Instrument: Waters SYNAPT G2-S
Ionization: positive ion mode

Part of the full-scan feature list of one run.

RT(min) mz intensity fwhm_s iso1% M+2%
0.46 142.958 5.9e2 11 - -
0.46 138.983 5.5e2 13 - -
0.61 284.294 5.9e2 13 - -
0.80 191.936 6.5e2 24 - -
0.88 114.961 5.8e2 8 - -
0.91 246.860 6.1e2 11 - -
0.97 100.950 5.7e2 17 - -
1.02 191.138 7.3e2 7 - -
1.08 284.239 6.1e2 13 - -
1.10 100.949 5.5e2 9 - -
1.38 127.973 5.8e2 43 - -
1.75 280.098 5.7e2 7 - -
1.83 139.981 9.2e2 14 - -
1.83 191.138 8.4e2 50 - -
2.00 230.886 6.7e2 23 - -
2.18 230.885 6.6e2 9 - -
2.49 170.972 5.5e2 43 - -
2.64 200.141 6.4e2 5 - -
2.76 156.036 6.8e2 6 - -
2.87 284.295 5.7e2 12 - -
2.96 191.936 6.0e2 43 - -
3.22 191.138 6.5e2 6 - -
3.31 139.981 5.5e2 27 - -
3.38 284.294 6.5e2 14 - -
3.43 284.234 7.1e2 10 - -
3.70 139.982 5.7e2 14 - -
3.85 137.957 5.5e2 13 - -
3.88 280.096 8.6e2 57 - -
4.20 137.982 8.3e2 7 - -
4.28 214.913 5.7e2 22 - -
4.30 200.141 6.7e2 11 - -
4.34 284.293 6.9e2 6 - -
4.37 194.113 8.3e2 4 - -
4.48 171.144 5.8e2 5 - -
4.52 173.073 8.6e2 31 - -
4.56 280.094 6.6e2 6 - -
4.56 200.141 6.4e2 5 - -
4.84 200.143 5.7e2 11 - -
4.85 214.914 5.7e2 10 - -
4.98 217.101 3.3e3 24 - -
5.00 139.982 7.0e2 13 - -
5.13 191.138 7.0e2 6 - -
5.15 284.295 6.4e2 2 - -
5.18 192.154 5.6e2 9 - -
5.20 139.982 6.3e2 8 - -
5.24 214.914 5.9e2 11 - -
5.31 219.050 1.3e3 16 - -
5.31 191.138 6.6e2 4 - -
5.32 157.078 1.8e3 17 14 -
5.37 284.236 9.1e2 17 - -
5.40 219.052 6.6e2 6 - -
5.46 261.129 1.9e3 10 12 -
5.49 125.980 6.3e2 7 - -
5.50 102.005 5.6e2 3 - -
5.51 284.237 8.8e2 4 - -
5.56 191.139 6.5e2 11 - -
5.58 284.294 6.1e2 34 - -
5.71 157.079 8.8e2 8 - -
5.74 102.006 6.4e2 15 - -
5.81 158.091 6.2e2 15 - -
5.88 305.157 1.2e3 6 - -
5.88 144.075 5.5e2 7 - -
5.88 283.172 6.0e2 7 - -
5.94 171.144 7.4e2 4 - -
5.96 125.980 5.6e2 21 - -
6.01 280.096 9.4e2 12 - -
6.05 284.292 6.5e2 10 - -
6.12 156.036 5.5e2 3 - -
6.14 217.101 8.2e2 20 - -
6.17 191.137 5.7e2 12 - -
6.18 327.202 1.0e3 6 - -
6.19 349.186 1.1e3 5 - -
6.20 104.002 7.2e2 10 - -
6.36 231.117 6.0e2 5 - -
6.45 213.106 2.4e3 14 - -
6.51 371.231 1.8e3 6 - -
6.51 393.215 6.2e2 7 - -
6.53 217.102 9.9e2 9 - -
6.59 214.914 5.7e2 27 - -
6.64 277.095 8.2e2 11 - -
6.64 102.006 5.9e2 12 - -
6.67 215.122 1.7e4 12 9 2
6.67 191.937 5.5e2 10 - -
6.76 432.288 1.2e3 4 21 -
6.76 415.260 1.0e3 4 - -
6.88 284.236 8.6e2 57 - -
6.97 476.316 2.4e3 5 - -
6.97 481.272 9.2e2 5 - -
6.97 459.294 6.5e2 6 - -
7.11 520.344 1.6e3 6 39 -
7.11 199.090 6.2e2 14 - -
7.11 525.300 5.9e2 8 29 -
7.24 564.375 1.2e3 5 25 -
7.26 569.330 8.6e2 4 - -
7.36 194.113 8.0e2 8 - -
7.37 608.401 7.5e2 6 - -
7.40 200.141 5.9e2 8 - -
7.43 652.431 8.2e2 6 - -
7.50 188.159 5.8e2 8 - -
7.50 284.233 5.5e2 10 - -
7.52 104.002 7.5e2 29 - -
7.59 182.186 1.0e4 7 13 -
7.61 179.059 6.5e2 10 - -
7.64 271.150 5.2e3 10 - -
7.64 100.951 6.6e2 26 - -
7.66 273.166 3.9e4 11 13 1
7.66 289.140 1.6e3 8 - -
7.66 251.182 1.5e3 10 - -
7.66 287.146 1.0e3 17 - -
7.66 335.137 9.1e2 8 - -
7.72 239.086 2.1e4 11 8 -
7.72 217.103 8.9e3 11 12 -
7.72 173.075 6.6e3 9 7 -
7.72 155.064 3.4e3 9 - -
7.72 111.037 1.4e3 11 - -
7.72 199.092 5.5e2 15 - -
7.78 158.185 9.7e2 12 - -
7.78 280.094 8.5e2 31 - -
7.78 255.061 7.6e2 17 - -
7.81 229.138 9.5e3 13 11 -
7.84 243.118 8.1e2 16 - -
7.99 200.141 6.9e2 19 - -
8.00 227.055 1.0e3 6 - -
8.04 185.110 5.7e3 6 - -
8.10 257.134 1.2e4 9 14 2
8.10 236.165 2.0e3 23 - -
8.10 273.108 8.4e2 7 - -
8.12 284.294 8.8e2 43 - -
8.12 104.064 7.2e2 19 - -
8.12 157.078 5.8e2 33 - -
8.21 177.122 1.5e3 8 22 -
8.21 347.183 6.6e2 8 - -
8.23 331.210 7.7e3 8 17 -
8.26 255.118 2.6e3 10 12 -
8.26 309.227 1.2e3 7 - -
8.30 76.998 6.4e2 39 - -
8.30 138.036 5.9e2 21 - -
8.32 179.102 5.9e2 10 - -
8.34 329.194 1.5e3 9 - -
8.34 104.002 7.1e2 31 - -
8.36 137.981 1.9e3 250 14 -
8.40 161.090 1.8e3 9 - -
8.40 171.144 1.3e3 10 - -
8.40 118.058 7.3e2 9 - -
8.40 133.058 7.2e2 9 - -
8.40 192.155 7.1e2 51 - -
8.42 233.075 1.6e4 8 - -
8.42 149.054 7.8e3 8 - -
8.42 105.027 1.6e3 8 - -
8.46 235.043 6.2e2 13 - -
8.51 211.060 7.6e2 7 - -
8.56 301.163 1.1e3 8 - -
8.56 213.106 1.1e3 14 - -
8.60 125.980 7.5e2 7 - -
8.60 252.024 5.5e2 42 - -
8.63 232.986 4.5e3 7 - -
8.63 234.983 2.6e3 8 - -
8.63 108.998 7.1e2 4 - -
8.69 127.025 5.5e2 18 - -
8.74 138.037 8.2e2 17 - -
8.74 367.271 7.9e2 11 - -
8.76 389.255 1.1e3 9 - -
8.76 174.007 5.5e2 9 - -
8.81 315.178 1.1e4 8 14 -
8.81 76.998 8.8e2 36 - -
8.81 331.154 6.0e2 9 - -
8.81 281.051 5.6e2 30 - -
8.84 329.157 6.9e2 12 - -
8.91 178.063 7.4e2 27 - -
8.91 251.016 6.0e2 30 - -
8.91 91.014 5.7e2 10 - -
8.93 137.035 6.2e3 23 - -
8.93 118.024 7.9e2 5 - -
8.93 161.072 6.0e2 17 - -
8.98 173.159 6.4e2 7 - -
9.02 313.163 2.3e3 7 20 -
9.02 200.141 9.6e2 18 - -
9.04 280.096 1.0e3 81 - -
9.05 226.177 1.7e3 7 - -
9.05 266.171 1.2e3 5 - -
9.07 208.165 8.7e2 4 - -
9.12 301.075 7.4e2 62 - -
9.18 206.971 1.0e3 5 - -
9.18 195.132 5.7e2 6 - -
9.21 268.965 5.1e3 6 - -
9.21 270.962 5.1e3 6 - -
9.21 272.960 1.5e3 6 - -
9.21 208.967 8.9e2 7 - -
9.21 144.976 7.9e2 13 - -
9.25 96.954 3.8e3 279 - -
9.25 299.111 2.4e3 8 - -
9.25 100.950 1.2e3 47 - -
9.25 225.040 5.6e2 6 - -
9.25 124.080 5.5e2 12 - -
9.26 221.071 8.3e2 3 - -
9.26 191.138 8.2e2 39 - -
9.26 315.085 6.5e2 6 - -
9.30 273.166 1.1e3 58 - -
9.30 236.166 5.8e2 10 - -
9.34 285.131 8.1e2 6 - -
9.35 286.957 7.2e2 4 - -
9.37 373.224 2.0e3 9 22 -
9.42 213.142 1.9e4 7 11 -
9.49 218.150 1.4e3 8 - -
9.52 261.108 3.9e4 7 14 1
9.52 163.070 2.7e3 13 - -
9.52 105.027 2.2e3 12 - -
9.52 277.082 1.1e3 7 - -
9.52 284.293 8.4e2 63 - -
9.52 118.059 6.3e2 15 - -
9.55 199.176 6.2e2 19 - -
9.57 233.112 6.2e2 13 - -
9.59 371.207 6.2e2 7 - -
9.66 283.152 1.1e3 9 - -
9.66 283.148 1.1e3 14 - -
9.66 243.157 8.3e2 8 - -
9.66 227.123 7.3e2 9 - -
9.66 219.051 5.7e2 19 - -
9.68 149.017 8.0e2 8 - -
9.68 115.957 5.7e2 35 - -
9.72 250.176 4.2e3 9 16 -
9.72 175.143 6.9e2 8 - -
9.72 228.191 6.6e2 6 - -
9.75 192.134 2.3e3 6 - -
9.78 158.148 1.1e3 4 - -
9.78 308.207 8.8e2 22 - -
9.78 301.076 8.4e2 36 - -
9.80 181.118 1.3e3 9 - -
9.80 173.074 8.0e2 21 - -
9.82 381.255 4.9e3 6 21 -
9.82 240.229 3.6e3 6 - -
9.82 259.092 2.0e3 7 - -
9.82 343.298 1.5e3 6 - -
9.87 365.282 2.5e3 6 - -
9.87 194.113 7.6e2 7 - -
9.92 249.182 2.3e3 6 25 -
9.92 289.177 1.9e3 6 19 -
9.92 305.151 1.4e3 6 - -
9.92 267.194 5.8e2 5 - -
9.94 158.148 7.6e3 6 - -
9.94 244.261 2.3e3 6 - -
9.94 200.233 5.9e2 7 - -
9.96 381.185 1.3e3 13 - -
9.99 365.208 2.3e3 8 29 -
9.99 325.213 2.1e3 6 30 -
9.99 381.183 1.2e3 12 27 -
10.00 217.103 9.6e2 18 - -
10.02 288.289 4.7e3 7 16 -
10.02 214.249 3.8e3 7 19 -
10.02 345.207 8.1e2 10 - -
10.05 172.164 3.2e3 10 - -
10.05 230.244 3.1e3 7 - -
10.05 611.265 1.6e3 7 28 -
10.05 627.238 1.3e3 8 19 -
10.10 271.187 2.7e3 7 - -
10.10 244.261 2.5e3 7 - -
10.10 228.265 2.2e3 7 - -
10.10 304.285 6.5e2 9 - -
10.12 191.139 1.3e3 12 - -
10.12 264.080 5.5e2 5 - -
10.14 237.146 1.1e3 5 - -
10.14 219.134 5.6e2 10 - -
10.17 255.155 3.0e3 5 - -
10.19 299.183 1.8e3 5 - -
10.19 171.133 1.6e3 5 - -
10.22 395.173 1.9e3 9 - -
10.22 411.147 1.4e3 8 - -
10.22 373.189 1.1e3 9 36 -
10.22 257.116 9.1e2 6 - -
10.22 437.272 6.6e2 7 - -
10.22 233.075 6.1e2 20 - -
10.24 311.148 6.2e2 8 - -
10.29 99.505 9.4e2 14 - -
10.29 236.164 6.2e2 14 - -
10.32 149.017 1.1e4 10 - -
10.32 245.076 8.9e3 6 10 -
10.32 163.034 1.5e3 11 - -
10.32 121.021 1.3e3 6 - -
10.32 307.133 8.5e2 9 - -
10.35 351.257 8.3e2 15 - -
10.39 350.257 2.2e3 32 18 18
10.39 209.149 9.3e2 12 - -
10.39 267.155 9.2e2 16 - -
10.39 269.170 6.8e2 11 - -
10.39 299.185 6.7e2 5 - -
10.41 348.992 5.6e3 9 - -
10.41 98.977 4.4e3 7 - -
10.41 174.987 4.3e3 9 - -
10.41 250.998 4.2e3 8 - -
10.41 350.990 3.9e3 7 - -
10.41 252.995 2.7e3 7 - -
10.41 327.009 2.4e3 7 - -
10.41 785.309 2.0e3 7 43 19
10.41 329.007 1.8e3 7 - -
10.41 352.987 1.5e3 8 - -
10.41 769.331 1.4e3 8 60 -
10.41 176.984 1.2e3 8 - -
10.41 192.154 8.5e2 7 - -
10.41 419.180 6.0e2 8 - -
10.44 460.203 2.4e3 8 - -
10.52 173.073 9.8e2 10 - -
10.52 557.363 5.5e2 9 - -
10.54 252.121 2.2e3 5 - -
10.54 397.166 8.8e2 38 - -
10.55 553.199 6.6e2 6 - -
10.55 623.406 5.5e2 11 - -
10.58 214.122 3.4e3 6 - -
10.58 601.391 9.7e2 7 46 -
10.58 579.376 6.5e2 9 80 -
10.61 535.351 1.1e3 9 - -
10.61 557.862 5.9e2 7 - -
10.63 329.232 2.4e3 10 - -
10.63 523.187 9.7e2 9 - -
10.63 285.203 9.6e2 6 - -
10.63 507.209 7.8e2 12 45 -
10.63 161.090 7.2e2 39 - -
10.65 374.330 1.9e3 7 - -
10.65 182.957 9.2e2 40 - -
10.67 304.301 3.2e3 10 - -
10.67 409.289 2.3e3 6 - -
10.67 268.262 1.8e3 6 - -
10.67 371.331 1.3e3 7 - -
10.67 393.316 1.3e3 7 - -
10.67 316.321 9.2e2 6 - -
10.67 301.075 5.9e2 30 - -
10.73 258.278 1.3e3 7 - -
10.73 141.953 1.2e3 84 - -
10.73 161.091 5.9e2 14 - -
10.77 209.186 2.5e3 11 14 -
10.77 135.111 6.9e2 8 - -
10.79 235.165 1.2e3 7 - -
10.79 241.881 1.1e3 100 - -
10.79 213.182 1.0e3 7 - -
10.81 377.171 1.0e3 7 - -
10.81 399.154 9.4e2 4 - -
10.81 137.958 5.7e2 66 - -
10.84 241.176 1.3e3 10 - -
10.84 254.082 9.1e2 6 24 -
10.86 357.178 7.8e2 17 - -
10.86 219.171 5.9e2 9 - -
10.89 285.202 4.3e3 9 20 -
10.89 301.178 1.2e3 7 - -
10.89 329.231 7.6e2 7 - -
10.94 337.237 3.7e3 10 22 -
10.94 353.212 2.2e3 8 - -
10.94 309.184 1.0e3 10 - -
10.94 191.175 8.3e2 12 - -
10.94 135.110 6.8e2 22 - -
10.96 293.208 3.1e3 10 22 -
10.96 523.207 9.0e2 9 - -
10.96 507.231 6.8e2 10 - -
11.00 186.180 4.3e3 7 - -
11.00 285.094 1.9e3 12 - -
11.00 307.189 9.3e2 17 - -
11.00 118.059 7.9e2 7 - -
11.03 337.107 5.2e4 8 20 -
11.03 149.054 9.2e3 8 - -
11.03 353.081 6.4e3 8 - -
11.03 435.206 2.7e3 8 23 -
11.03 451.180 2.4e3 8 28 -
11.03 105.026 1.8e3 8 - -
11.03 357.242 1.4e3 11 - -
11.03 395.211 1.2e3 14 - -
11.03 581.272 1.1e3 12 - -
11.03 341.199 1.0e3 8 - -
11.03 379.224 6.0e2 12 - -
11.06 597.246 7.7e2 9 - -
11.18 839.323 1.1e4 9 46 16
11.18 823.347 9.4e3 9 44 -
11.18 818.392 4.8e3 9 31 -
11.18 314.343 2.7e3 6 - -
11.18 175.127 8.4e2 13 - -
11.18 327.200 6.1e2 21 - -
11.18 113.053 5.5e2 23 - -
11.21 432.892 5.4e3 6 - -
11.21 430.895 5.4e3 6 - -
11.21 428.898 2.7e3 6 - -
11.21 354.287 2.6e3 8 22 -
11.21 320.920 2.4e3 6 - -
11.21 318.923 2.2e3 6 - -
11.21 434.889 1.9e3 6 - -
11.21 322.918 1.2e3 6 - -
11.21 98.977 1.1e3 6 - -
11.21 283.188 9.3e2 19 - -
11.21 103.069 8.1e2 8 - -
11.21 213.884 5.7e2 33 - -
11.24 402.363 1.0e4 5 25 -
11.24 332.333 6.3e3 9 25 -
11.24 322.181 1.4e3 9 22 -
11.27 283.263 1.6e3 15 26 -
11.30 251.161 1.1e3 13 - -
11.30 400.348 8.5e2 11 - -
11.35 284.331 3.7e3 6 - -
11.35 273.108 2.8e3 6 - -
11.35 149.018 1.6e3 8 - -
11.35 249.180 1.2e3 22 - -
11.35 436.353 6.4e2 13 - -
11.35 211.108 6.1e2 11 - -
11.38 241.175 1.3e3 6 - -
11.38 227.197 7.2e2 32 - -
